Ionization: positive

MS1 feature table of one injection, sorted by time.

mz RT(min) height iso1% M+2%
1178.388 0.79 8.2e1 - -
462.761 0.79 1.2e2 - -
1216.391 0.79 1.1e2 - -
1384.322 0.79 7.5e1 - -
952.511 0.80 1.4e2 - -
196.047 0.82 7.6e1 - -
174.893 0.84 1.2e2 - -
275.846 0.84 6.6e1 - -
131.054 0.85 9.9e1 - -
105.112 0.85 1.2e2 - -
104.357 0.85 8.0e1 - -
214.058 0.86 1.0e2 - -
102.054 0.86 8.5e1 - -
159.074 0.87 1.2e2 - -
405.002 0.89 4.2e1 - -
379.056 0.89 3.3e1 - -
456.119 0.90 7.1e1 - -
465.048 0.91 1.2e2 - -
117.072 0.92 1.2e2 - -
859.120 0.92 1.1e2 - -
482.030 0.92 1.1e2 - -
1201.230 0.92 1.0e2 - -
203.146 0.92 7.3e1 - -
247.055 0.92 3.5e1 - -
441.097 0.93 1.4e2 - -
505.174 0.93 1.4e2 - -
475.171 0.93 1.3e2 - -
438.049 0.93 1.1e2 - -
476.163 0.93 1.0e2 - -
738.155 0.93 8.8e1 - -
326.112 0.93 8.2e1 - -
1163.278 0.93 6.1e1 - -
652.221 0.93 6.1e1 - -
162.074 0.93 4.9e1 - -
157.013 0.93 4.0e1 - -
651.235 0.93 3.7e1 - -
180.085 0.93 3.4e1 - -
739.158 0.94 1.4e2 34 -
834.087 0.94 1.4e2 - -
837.121 0.94 1.3e2 - -
245.095 0.94 1.2e2 - -
365.100 0.94 1.2e2 - -
141.018 0.94 8.8e1 - -
263.084 0.94 8.7e1 - -
238.039 0.94 8.6e1 - -
133.059 0.94 8.1e1 - -
836.109 0.94 7.3e1 - -
478.005 0.94 6.5e1 - -
483.107 0.94 5.5e1 - -
106.049 0.94 5.0e1 - -
308.086 0.94 4.4e1 - -
115.038 0.94 4.3e1 - -
109.029 0.94 4.2e1 - -
351.072 0.94 4.1e1 - -
577.116 0.94 3.7e1 - -
775.142 0.94 3.5e1 - -
198.092 0.94 3.3e1 - -
513.959 0.95 9.7e1 - -
856.083 0.95 5.9e1 - -
174.075 0.96 4.7e1 - -
367.085 0.96 3.8e1 - -
531.065 0.96 3.4e1 - -
605.020 0.96 3.2e1 - -
264.015 0.96 3.3e1 - -
517.000 0.97 1.2e2 - -
277.026 0.99 5.9e1 - -
118.084 1.00 1.1e2 - -
460.193 1.00 7.1e1 - -
148.059 1.01 4.8e1 - -
495.013 1.02 7.6e1 - -
113.963 1.02 3.7e1 - -
230.987 1.03 8.9e1 - -
495.008 1.05 6.8e1 27 -
275.994 1.07 4.3e1 - -
128.950 1.14 3.8e1 - -
310.084 1.22 8.5e1 - -
340.081 1.22 3.4e1 - -
141.017 1.23 6.9e1 - -
177.037 1.23 5.0e1 - -
229.951 1.23 3.7e1 - -
124.039 1.25 3.8e1 16 -
277.030 1.31 8.0e1 - -
128.948 1.34 3.5e1 - -
263.012 1.35 3.3e1 - -
130.967 1.40 3.3e1 - -
158.000 1.40 3.8e1 - -
150.056 1.43 1.2e2 - -
133.030 1.45 9.0e1 - -
332.127 1.45 3.2e1 - -
340.078 1.45 8.6e1 - -
346.044 1.45 4.9e1 - -
362.006 1.45 4.9e1 - -
290.076 1.45 4.5e1 - -
311.095 1.46 5.1e1 - -
162.021 1.47 9.8e1 - -
615.168 1.48 1.1e2 - -
308.516 1.48 7.5e1 - -
308.592 1.48 5.4e1 - -
669.091 1.48 4.8e1 - -
745.136 1.48 4.1e1 - -
